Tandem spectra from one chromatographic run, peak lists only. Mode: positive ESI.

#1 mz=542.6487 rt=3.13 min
# MINOR (<20%)
540.6229 / 166.0876 / 232.1318
# MAJOR (>20%)
337.1038 / 210.1156 / 177.1110 / 144.0746 / 188.1012 / 89.0541 / 254.1403

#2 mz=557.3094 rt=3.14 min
# MINOR (<20%)
89.0532 / 188.0989 / 337.0988 / 309.1656
# MAJOR (>20%)
557.3073 / 555.6407 / 555.3058 / 144.0746 / 133.0838 / 177.1053

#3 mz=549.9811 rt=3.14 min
# MINOR (<20%)
338.1098 / 89.0538 / 233.0755 / 155.0954 / 177.1078 / 265.1476 / 221.1350 / 168.1018
# MAJOR (>20%)
337.1034 / 133.0820

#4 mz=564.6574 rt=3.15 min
# MAJOR (>20%)
337.1028 / 133.0820 / 177.1108 / 199.1237 / 166.0913 / 89.0563 / 124.0756 / 338.1094 / 146.0912 / 144.0736

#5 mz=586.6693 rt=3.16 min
# MAJOR (>20%)
177.1092 / 133.0853 / 188.1000 / 584.9886 / 89.0540 / 166.0892 / 232.1303 / 144.0732 / 102.0628 / 583.3912

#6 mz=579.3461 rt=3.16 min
# MAJOR (>20%)
133.0830 / 177.1107 / 124.0756 / 579.3522 / 155.0989 / 337.1053 / 144.0717 / 89.0552 / 199.1255 / 190.1185

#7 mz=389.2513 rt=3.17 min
# MINOR (<20%)
342.0989 / 201.0890 / 243.1324 / 377.0117 / 283.0266 / 356.2328 / 222.0679 / 191.1047 / 294.0902
# MAJOR (>20%)
389.2490

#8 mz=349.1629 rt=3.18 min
# MINOR (<20%)
347.1788 / 274.0762 / 180.9128 / 205.0852 / 208.9590 / 267.0857 / 245.0074 / 168.0926 / 184.0760
# MAJOR (>20%)
349.1613

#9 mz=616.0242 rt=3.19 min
# MAJOR (>20%)
221.1369 / 89.0549 / 331.9534 / 455.9937 / 177.1146 / 232.1286 / 351.9599 / 613.3558 / 337.1068 / 261.1089

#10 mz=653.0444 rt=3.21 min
# MINOR (<20%)
338.1094 / 133.0826 / 199.1218 / 177.1081
# MAJOR (>20%)
337.1035

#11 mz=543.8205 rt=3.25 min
# MINOR (<20%)
155.0966 / 177.1117 / 338.1116 / 102.0641 / 124.0774 / 243.1493 / 89.0527 / 265.1710
# MAJOR (>20%)
337.1042 / 133.0835

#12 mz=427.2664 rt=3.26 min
# MINOR (<20%)
425.2455 / 425.2190 / 409.2525 / 167.9837 / 305.8217 / 337.2172 / 367.1742 / 266.1483 / 386.1078
# MAJOR (>20%)
427.2646

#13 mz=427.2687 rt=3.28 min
# MINOR (<20%)
425.2552 / 243.0603 / 395.1219 / 377.1100 / 287.1516 / 224.1496 / 157.0848 / 387.1472 / 300.0385
# MAJOR (>20%)
427.2682

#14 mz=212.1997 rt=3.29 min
# MINOR (<20%)
175.1461 / 105.0291 / 133.0985 / 195.1333 / 93.0643 / 141.0876 / 99.0416
# MAJOR (>20%)
212.1987 / 149.0566 / 135.1120

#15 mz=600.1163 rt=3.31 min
# MAJOR (>20%)
133.0824 / 89.0549 / 177.1107 / 337.1025 / 146.0900 / 124.0774 / 597.3474 / 80.0490 / 221.1380 / 155.0943

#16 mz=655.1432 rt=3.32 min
# MINOR (<20%)
653.3973 / 339.1176 / 89.0548 / 574.3735 / 155.0967 / 210.1186
# MAJOR (>20%)
337.1040 / 338.1049 / 133.0838 / 177.1051

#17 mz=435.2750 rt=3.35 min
# MINOR (<20%)
433.2541 / 319.1548 / 307.1580 / 251.1222 / 376.2785 / 289.1216 / 433.1618 / 363.2114
# MAJOR (>20%)
435.2714 / 433.2191

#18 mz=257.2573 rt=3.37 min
# MINOR (<20%)
105.0273 / 226.1034 / 114.9912 / 239.1259 / 191.0647 / 220.1059
# MAJOR (>20%)
163.0737 / 257.2570 / 212.1978 / 213.2032

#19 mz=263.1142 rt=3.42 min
# MAJOR (>20%)
261.1084 / 263.1166

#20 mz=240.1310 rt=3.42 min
# MINOR (<20%)
105.0290 / 117.0866 / 164.0756
# MAJOR (>20%)
163.0729

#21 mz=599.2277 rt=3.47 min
# MAJOR (>20%)
133.0826 / 89.0548 / 177.1125 / 365.1343 / 124.0770 / 102.0620 / 146.0911 / 210.1164 / 80.0466 / 261.1089

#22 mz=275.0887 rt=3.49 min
# MINOR (<20%)
228.0927 / 156.0862 / 256.0722 / 273.1343 / 124.9869 / 229.1553 / 261.1077 / 183.0337 / 205.0307
# MAJOR (>20%)
275.0885

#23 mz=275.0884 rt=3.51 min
# MINOR (<20%)
179.0339 / 222.0996 / 237.1040 / 266.1322 / 109.0602 / 157.0809 / 257.1930 / 95.0824 / 225.0198
# MAJOR (>20%)
275.0863

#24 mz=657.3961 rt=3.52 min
# MAJOR (>20%)
133.0826 / 89.0553 / 177.1096 / 124.0776 / 102.0630 / 146.0903 / 221.1369 / 80.0492 / 168.1040 / 155.0962

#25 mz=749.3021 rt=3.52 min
# MAJOR (>20%)
133.0830 / 89.0547 / 177.1127 / 124.0779 / 146.0917 / 80.0499 / 212.1345 / 168.1047 / 188.1042 / 199.1210

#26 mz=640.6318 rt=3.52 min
# MINOR (<20%)
199.1226 / 168.1044 / 87.0390
# MAJOR (>20%)
133.0827 / 177.1102 / 89.0541 / 146.0924 / 124.0778 / 102.0625 / 155.0978

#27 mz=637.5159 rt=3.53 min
# MAJOR (>20%)
133.0818 / 89.0552 / 177.1110 / 146.0910 / 124.0763 / 102.0630 / 80.0493 / 199.1223 / 221.1386 / 166.0867

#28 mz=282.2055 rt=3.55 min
# MINOR (<20%)
123.1103 / 251.1254 / 182.9702 / 212.1076 / 262.9615 / 190.0441 / 227.1214 / 262.1881 / 187.0840
# MAJOR (>20%)
282.2056

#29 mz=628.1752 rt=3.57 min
# MAJOR (>20%)
133.0824 / 177.1093 / 89.0546 / 80.0486 / 124.0765 / 146.0924 / 155.0986 / 221.1370 / 102.0630 / 199.1232

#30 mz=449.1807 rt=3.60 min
# MINOR (<20%)
447.2616 / 447.2048 / 193.1183 / 271.2106 / 282.1485 / 195.1007 / 133.0596 / 205.1212 / 392.2125
# MAJOR (>20%)
449.1802

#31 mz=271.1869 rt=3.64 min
# MINOR (<20%)
240.1260 / 258.1369 / 250.1299 / 252.2069 / 161.0446 / 212.2001 / 267.0466 / 163.1170
# MAJOR (>20%)
271.1874 / 249.1308

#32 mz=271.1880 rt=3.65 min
# MINOR (<20%)
249.1413 / 231.1692 / 252.0598 / 243.0671 / 135.1174 / 252.2042 / 149.1262 / 139.1062 / 209.1543
# MAJOR (>20%)
271.1880

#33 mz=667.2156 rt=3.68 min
# MINOR (<20%)
338.1056
# MAJOR (>20%)
353.1003 / 337.1052 / 354.1025

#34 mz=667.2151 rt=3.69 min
# MINOR (<20%)
338.1099
# MAJOR (>20%)
353.0981 / 337.1030 / 354.1001

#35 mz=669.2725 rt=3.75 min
# MINOR (<20%)
338.1127 / 610.2573 / 354.1052 / 549.2319 / 665.4528 / 666.4072
# MAJOR (>20%)
669.2720 / 353.0996 / 609.2470 / 337.1053

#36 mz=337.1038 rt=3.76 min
# MINOR (<20%)
335.2202 / 215.0247 / 321.2135 / 237.1120 / 335.1823 / 207.1398 / 207.0998 / 285.0641 / 335.0892
# MAJOR (>20%)
337.1040

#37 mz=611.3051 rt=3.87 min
# MINOR (<20%)
366.1401 / 437.2244 / 609.2755 / 423.2021 / 609.3676 / 227.1296 / 295.1349 / 608.3195
# MAJOR (>20%)
611.3058 / 365.1397

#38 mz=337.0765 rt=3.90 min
# MINOR (<20%)
335.0778 / 335.1862 / 300.1422 / 191.1011 / 287.1413 / 107.0836 / 295.1900 / 211.0767 / 237.0898
# MAJOR (>20%)
335.2207

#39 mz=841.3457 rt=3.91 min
# MINOR (<20%)
781.3181 / 721.2993 / 782.3259 / 806.3436 / 195.1037 / 661.2988 / 279.1804 / 839.4775 / 783.3307
# MAJOR (>20%)
841.3447

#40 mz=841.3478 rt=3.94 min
# MINOR (<20%)
781.3240 / 782.3338 / 721.2997 / 722.3049 / 661.2734 / 783.3212 / 662.2883 / 601.2784 / 784.3309
# MAJOR (>20%)
841.3463

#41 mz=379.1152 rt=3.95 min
# MINOR (<20%)
377.2315 / 257.0796 / 377.2665 / 253.0377 / 141.0677 / 377.1882 / 140.0818 / 203.0189 / 223.1581
# MAJOR (>20%)
379.1151

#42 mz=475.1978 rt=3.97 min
# MINOR (<20%)
181.1213 / 150.0250 / 473.2433 / 209.0383 / 193.0854
# MAJOR (>20%)
149.0585 / 163.0730 / 415.1864 / 117.0864 / 473.2909

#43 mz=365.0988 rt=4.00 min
# MINOR (<20%)
198.9998 / 180.9892 / 237.0499 / 311.1295 / 255.0583 / 342.1671 / 329.2609 / 173.1295 / 183.1035
# MAJOR (>20%)
365.0989

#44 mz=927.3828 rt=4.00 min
# MINOR (<20%)
867.3618 / 868.3687 / 807.3380 / 567.2590 / 747.3334 / 869.3623 / 925.5000 / 141.0639 / 199.1114
# MAJOR (>20%)
927.3856

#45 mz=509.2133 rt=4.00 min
# MINOR (<20%)
465.3080 / 507.2054 / 105.0351 / 492.2934 / 209.1313 / 493.3069 / 507.5979 / 123.0463
# MAJOR (>20%)
509.2178 / 507.2859

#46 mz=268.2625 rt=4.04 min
# MINOR (<20%)
97.0599 / 223.0518 / 140.0726 / 232.2100 / 202.0409 / 123.1183 / 125.0893 / 223.1259 / 170.9907
# MAJOR (>20%)
268.2651

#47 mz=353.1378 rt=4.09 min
# MINOR (<20%)
141.0960 / 351.2117 / 351.1658 / 155.1007 / 124.0061 / 139.0751 / 167.0677 / 302.0110 / 273.1015
# MAJOR (>20%)
353.1348

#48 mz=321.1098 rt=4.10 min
# MINOR (<20%)
319.1338 / 283.2791 / 319.1780 / 232.9157 / 183.0247 / 270.1241 / 176.0801 / 128.0589 / 313.2213
# MAJOR (>20%)
321.1077

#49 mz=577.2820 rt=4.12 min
# MINOR (<20%)
313.1273 / 337.1156 / 329.1355 / 312.1246 / 556.3538 / 311.0938 / 177.0952 / 391.0629 / 365.1360
# MAJOR (>20%)
311.1254

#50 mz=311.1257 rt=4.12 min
# MINOR (<20%)
277.2163 / 275.2001 / 142.9339 / 295.2268 / 123.1133 / 309.2087 / 193.1251
# MAJOR (>20%)
311.1279 / 293.2118 / 249.2167

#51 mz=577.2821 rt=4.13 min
# MINOR (<20%)
461.2411 / 575.3760 / 311.0895 / 142.9346 / 261.1125 / 207.1344 / 365.1161
# MAJOR (>20%)
311.1266 / 337.1048 / 312.1299

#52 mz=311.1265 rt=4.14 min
# MINOR (<20%)
293.2127 / 291.1948 / 277.2258 / 251.1959 / 93.0643 / 249.2221 / 155.0649 / 173.1231
# MAJOR (>20%)
311.1270 / 142.9383

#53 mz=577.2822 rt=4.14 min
# MINOR (<20%)
365.1331 / 338.1015 / 575.3820 / 142.9328 / 335.2176 / 313.1264 / 177.8692 / 426.6745
# MAJOR (>20%)
311.1259 / 337.1029

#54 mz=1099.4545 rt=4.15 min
# MINOR (<20%)
1039.4387 / 1040.4459 / 979.4051 / 980.4101 / 598.2966 / 1041.4536 / 537.2874 / 1078.1744 / 919.3709
# MAJOR (>20%)
1099.4574

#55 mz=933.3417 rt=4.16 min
# MINOR (<20%)
621.2273 / 637.2357 / 469.0467
# MAJOR (>20%)
619.2249 / 620.2271

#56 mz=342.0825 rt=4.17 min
# MINOR (<20%)
238.9991 / 265.0157 / 284.0292 / 150.0607 / 285.0268 / 281.0323
# MAJOR (>20%)
149.0569 / 283.0260 / 105.0293 / 342.0832

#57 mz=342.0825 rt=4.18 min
# MINOR (<20%)
265.0146 / 239.0002 / 284.0288 / 150.0602 / 285.0271 / 106.0324
# MAJOR (>20%)
149.0571 / 105.0293 / 283.0257 / 342.0826

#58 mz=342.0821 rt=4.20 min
# MINOR (<20%)
265.0140 / 342.0815 / 239.0019 / 285.0269 / 284.0284 / 150.0604 / 163.0712
# MAJOR (>20%)
283.0251 / 149.0565 / 105.0296

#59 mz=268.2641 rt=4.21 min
# MINOR (<20%)
215.0294 / 178.9947 / 223.0680 / 266.2217 / 249.0553 / 95.0812 / 105.0283 / 199.0010 / 167.1384
# MAJOR (>20%)
268.2631

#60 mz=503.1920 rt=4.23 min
# MINOR (<20%)
150.0591 / 337.1288 / 293.1004 / 105.0283 / 501.2845 / 163.0755
# MAJOR (>20%)
149.0568 / 193.0841

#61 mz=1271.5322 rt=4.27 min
# MINOR (<20%)
1211.5282 / 1212.5166 / 1152.4854 / 1151.4923 / 1091.4507 / 1031.4301 / 971.4604 / 1211.5991 / 548.8540
# MAJOR (>20%)
1271.5288

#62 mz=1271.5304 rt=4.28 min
# MINOR (<20%)
1212.5035 / 1211.4933 / 1151.4834 / 1152.4894 / 971.4338 / 1092.4662 / 1213.5092 / 1093.4790 / 983.8226
# MAJOR (>20%)
1271.5323

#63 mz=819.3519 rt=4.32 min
# MINOR (<20%)
815.3570 / 133.0805 / 321.1629 / 177.1155 / 184.1214 / 700.2952 / 416.1552 / 374.0783
# MAJOR (>20%)
819.3542 / 759.3274

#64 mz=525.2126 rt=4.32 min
# MINOR (<20%)
261.1057 / 523.2842 / 305.0958 / 403.1371 / 251.1216 / 522.2682 / 418.7270 / 523.1453 / 410.1165
# MAJOR (>20%)
525.2117

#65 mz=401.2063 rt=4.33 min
# MINOR (<20%)
282.2796 / 378.0060 / 399.3063 / 347.2099 / 293.2065 / 335.2454 / 327.1594 / 337.9892 / 115.9568
# MAJOR (>20%)
401.2080

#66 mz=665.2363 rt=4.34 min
# MINOR (<20%)
338.1064 / 146.0915
# MAJOR (>20%)
351.1198 / 337.1043 / 352.1236

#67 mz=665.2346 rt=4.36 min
# MINOR (<20%)
338.1104 / 355.1534 / 102.0632 / 89.0548 / 177.1075 / 353.1248
# MAJOR (>20%)
351.1208 / 337.1037 / 352.1241

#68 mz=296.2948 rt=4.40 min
# MINOR (<20%)
163.1438 / 95.0855 / 183.1377 / 235.0790 / 276.0568 / 276.1486 / 137.0912 / 151.1490 / 125.0942
# MAJOR (>20%)
296.2958

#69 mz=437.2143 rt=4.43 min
# MINOR (<20%)
263.1737 / 371.2574 / 375.2813 / 435.1727 / 103.0708 / 430.1724
# MAJOR (>20%)
437.2153 / 435.2470 / 433.9794 / 211.0979

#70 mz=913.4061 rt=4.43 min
# MINOR (<20%)
854.3972 / 267.1297 / 358.9572 / 911.5329 / 193.1270 / 191.1192 / 869.8002 / 353.2464 / 888.9381
# MAJOR (>20%)
913.4080

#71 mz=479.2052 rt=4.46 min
# MINOR (<20%)
477.3321 / 185.1046 / 477.2841 / 193.1037 / 208.1091 / 415.2761 / 368.2210 / 418.2380 / 145.0945
# MAJOR (>20%)
479.2074

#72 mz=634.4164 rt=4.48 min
# MINOR (<20%)
142.0865 / 293.2107 / 436.3466
# MAJOR (>20%)
365.1344 / 454.3557 / 632.3725 / 154.0802 / 366.1400 / 632.8747 / 455.3536

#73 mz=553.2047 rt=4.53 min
# MINOR (<20%)
551.3184 / 551.6536 / 551.5695 / 333.0917 / 133.0827 / 334.0932 / 550.0635 / 177.1092 / 388.3076
# MAJOR (>20%)
553.2039

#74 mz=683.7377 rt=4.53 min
# MINOR (<20%)
680.4647 / 366.1437 / 682.0820 / 681.7370 / 365.1371 / 337.1065 / 338.1072 / 367.1441 / 133.0814
# MAJOR (>20%)
683.7359

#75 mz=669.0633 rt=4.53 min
# MINOR (<20%)
667.0586 / 667.4045 / 666.7179 / 89.0543 / 177.1091 / 133.0857 / 221.1363 / 291.2309 / 155.0962
# MAJOR (>20%)
669.0597

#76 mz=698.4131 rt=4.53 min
# MINOR (<20%)
696.4261 / 353.1759 / 696.7603 / 177.1112 / 695.4438 / 695.3239 / 163.0749 / 696.0691
# MAJOR (>20%)
698.4112 / 399.1792

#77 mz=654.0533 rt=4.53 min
# MINOR (<20%)
337.1061 / 652.3978 / 133.0820 / 652.0427 / 353.1786 / 188.1018 / 177.1100 / 89.0552 / 221.1351
# MAJOR (>20%)
654.0499

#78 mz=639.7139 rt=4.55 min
# MINOR (<20%)
637.3686 / 638.0463 / 637.7148 / 133.0807 / 163.0730 / 89.0551 / 177.1104 / 636.4384 / 166.0890
# MAJOR (>20%)
639.7086

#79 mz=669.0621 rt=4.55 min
# MINOR (<20%)
667.3975 / 667.0490 / 133.0811 / 221.1374 / 666.7117 / 177.1123 / 188.1022 / 89.0542 / 666.4216
# MAJOR (>20%)
669.0581

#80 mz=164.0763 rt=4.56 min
# MINOR (<20%)
106.0323
# MAJOR (>20%)
105.0291 / 164.0765

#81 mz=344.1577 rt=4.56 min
# MINOR (<20%)
105.0291 / 164.0764
# MAJOR (>20%)
163.0730

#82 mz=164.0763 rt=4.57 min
# MINOR (<20%)
106.0324
# MAJOR (>20%)
105.0290 / 164.0762

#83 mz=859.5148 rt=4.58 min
# MINOR (<20%)
857.5356 / 857.0345 / 133.0820 / 856.5026 / 89.0549 / 291.2324 / 177.1100 / 857.4028 / 247.2077
# MAJOR (>20%)
859.5117

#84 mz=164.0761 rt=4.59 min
# MINOR (<20%)
106.0325
# MAJOR (>20%)
105.0291 / 164.0766

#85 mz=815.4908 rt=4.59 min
# MINOR (<20%)
813.0016 / 813.5114 / 133.0818 / 812.4751 / 89.0540 / 291.2320 / 177.1078 / 221.1371 / 341.2703
# MAJOR (>20%)
815.4864

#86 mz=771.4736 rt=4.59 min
# MAJOR (>20%)
768.9777 / 133.0821 / 769.4823 / 177.1103 / 89.0548 / 291.2318 / 768.4531 / 221.1377 / 243.1505 / 247.2054

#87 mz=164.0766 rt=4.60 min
# MINOR (<20%)
106.0331
# MAJOR (>20%)
105.0290 / 164.0767

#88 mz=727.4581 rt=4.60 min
# MAJOR (>20%)
133.0827 / 177.1105 / 725.4550 / 724.9491 / 89.0544 / 221.1362 / 243.1521 / 291.2315 / 724.4281 / 265.1651

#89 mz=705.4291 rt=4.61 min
# MINOR (<20%)
366.1392
# MAJOR (>20%)
365.1359 / 705.4213

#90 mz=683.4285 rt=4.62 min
# MAJOR (>20%)
133.0821 / 177.1107 / 680.9293 / 681.4276 / 89.0543 / 221.1378 / 291.2319 / 247.2054 / 155.0956 / 680.4005

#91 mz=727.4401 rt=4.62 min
# MINOR (<20%)
724.9560 / 133.0829 / 725.4579 / 177.1105 / 291.2324 / 724.4290 / 221.1359 / 243.1496 / 89.0544
# MAJOR (>20%)
727.4341

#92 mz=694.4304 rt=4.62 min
# MAJOR (>20%)
133.0820 / 166.0878 / 188.1026 / 691.3974 / 177.1085 / 89.0544 / 291.2293 / 333.2155 / 691.8985 / 232.1300

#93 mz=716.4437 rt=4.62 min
# MAJOR (>20%)
133.0825 / 713.4115 / 232.1283 / 89.0546 / 177.1105 / 713.9084 / 291.2331 / 166.0875 / 716.4443 / 210.1155

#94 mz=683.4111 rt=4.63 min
# MINOR (<20%)
680.9275 / 681.4305 / 133.0824 / 89.0546 / 177.1102 / 291.2308 / 221.1366 / 243.1522 / 365.1346
# MAJOR (>20%)
683.4077

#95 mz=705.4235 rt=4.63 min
# MINOR (<20%)
365.1354 / 702.9441 / 133.0825 / 703.4417 / 177.1109 / 291.2314 / 366.1391 / 89.0547 / 702.4123
# MAJOR (>20%)
705.4211

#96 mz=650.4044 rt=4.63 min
# MAJOR (>20%)
133.0820 / 188.1015 / 647.3715 / 210.1143 / 177.1105 / 89.0552 / 144.0744 / 166.0880 / 291.2299 / 647.8682

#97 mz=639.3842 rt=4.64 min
# MINOR (<20%)
636.9044 / 637.4061 / 133.0824 / 177.1089 / 221.1392 / 89.0540 / 636.3727 / 291.2316 / 199.1231
# MAJOR (>20%)
639.3824

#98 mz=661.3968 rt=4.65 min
# MINOR (<20%)
658.9167 / 133.0830 / 177.1115 / 659.4139 / 221.1374 / 89.0559 / 658.7304 / 291.2312 / 658.3821
# MAJOR (>20%)
661.3947

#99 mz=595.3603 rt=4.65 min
# MINOR (<20%)
133.0828 / 177.1096 / 592.3459 / 593.3735 / 592.8771 / 89.0542 / 221.1363 / 155.0977 / 165.0872
# MAJOR (>20%)
595.3566

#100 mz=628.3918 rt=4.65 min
# MAJOR (>20%)
133.0818 / 177.1093 / 89.0546 / 625.3645 / 628.3849 / 291.2323 / 626.3556 / 407.2054 / 625.8602 / 210.1158

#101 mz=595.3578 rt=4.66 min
# MINOR (<20%)
133.0822 / 177.1110 / 592.3502 / 592.8734 / 593.3750 / 89.0547 / 221.1381 / 199.1231 / 291.2323
# MAJOR (>20%)
595.3567

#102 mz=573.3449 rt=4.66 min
# MINOR (<20%)
177.1104 / 133.0822 / 89.0548 / 570.3346 / 570.8395 / 221.1372 / 291.2292 / 155.0962 / 571.3454
# MAJOR (>20%)
573.3431

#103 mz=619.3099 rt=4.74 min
# MINOR (<20%)
617.4235 / 540.0054 / 539.4139 / 177.1097 / 499.3619 / 89.0545 / 319.2261 / 320.2281 / 133.0828
# MAJOR (>20%)
619.3102

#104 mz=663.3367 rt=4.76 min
# MINOR (<20%)
661.4497 / 583.4434 / 543.3874 / 133.0829 / 365.1361 / 584.4422 / 177.1144 / 660.3875 / 366.1399
# MAJOR (>20%)
663.3367

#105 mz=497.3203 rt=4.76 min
# MINOR (<20%)
177.1116 / 133.0819 / 89.0551 / 494.3135 / 495.3913 / 495.3130 / 327.2008 / 85.0947 / 113.1285
# MAJOR (>20%)
497.3197

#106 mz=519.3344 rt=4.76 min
# MAJOR (>20%)
517.3715 / 519.3321

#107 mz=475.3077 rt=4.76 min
# MAJOR (>20%)
473.3448 / 475.3057

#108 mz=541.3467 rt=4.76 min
# MINOR (<20%)
89.0547 / 133.0825 / 539.4143 / 177.1099 / 539.3610 / 221.1361 / 538.3400 / 371.2297 / 530.3524
# MAJOR (>20%)
541.3445

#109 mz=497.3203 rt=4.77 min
# MINOR (<20%)
133.0823 / 89.0548 / 177.1098 / 494.3127 / 327.2009 / 495.3955 / 85.0969 / 495.3185 / 486.3300
# MAJOR (>20%)
497.3199

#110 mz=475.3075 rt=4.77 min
# MAJOR (>20%)
473.3452 / 475.3067

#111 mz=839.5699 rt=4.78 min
# MINOR (<20%)
836.6259 / 835.6145 / 133.0779 / 837.5670 / 836.5010 / 835.5512
# MAJOR (>20%)
839.5703

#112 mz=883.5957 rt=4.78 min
# MINOR (<20%)
879.6412 / 880.6499
# MAJOR (>20%)
883.5950

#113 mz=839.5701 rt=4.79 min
# MINOR (<20%)
835.6230 / 836.6129
# MAJOR (>20%)
839.5698

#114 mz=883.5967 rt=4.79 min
# MINOR (<20%)
879.6451 / 880.6556 / 177.1090
# MAJOR (>20%)
883.5957

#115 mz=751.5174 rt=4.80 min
# MINOR (<20%)
751.3903
# MAJOR (>20%)
751.5178

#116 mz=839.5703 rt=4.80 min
# MINOR (<20%)
835.6241 / 836.6263
# MAJOR (>20%)
839.5703

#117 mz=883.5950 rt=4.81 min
# MINOR (<20%)
880.6567 / 879.6573
# MAJOR (>20%)
883.5959

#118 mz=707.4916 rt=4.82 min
# MAJOR (>20%)
707.4914

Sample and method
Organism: Homo sapiens
Instrument: maXis
Material: skin
Clinical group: healthy
Dataset: DrugMetabolism
Tags: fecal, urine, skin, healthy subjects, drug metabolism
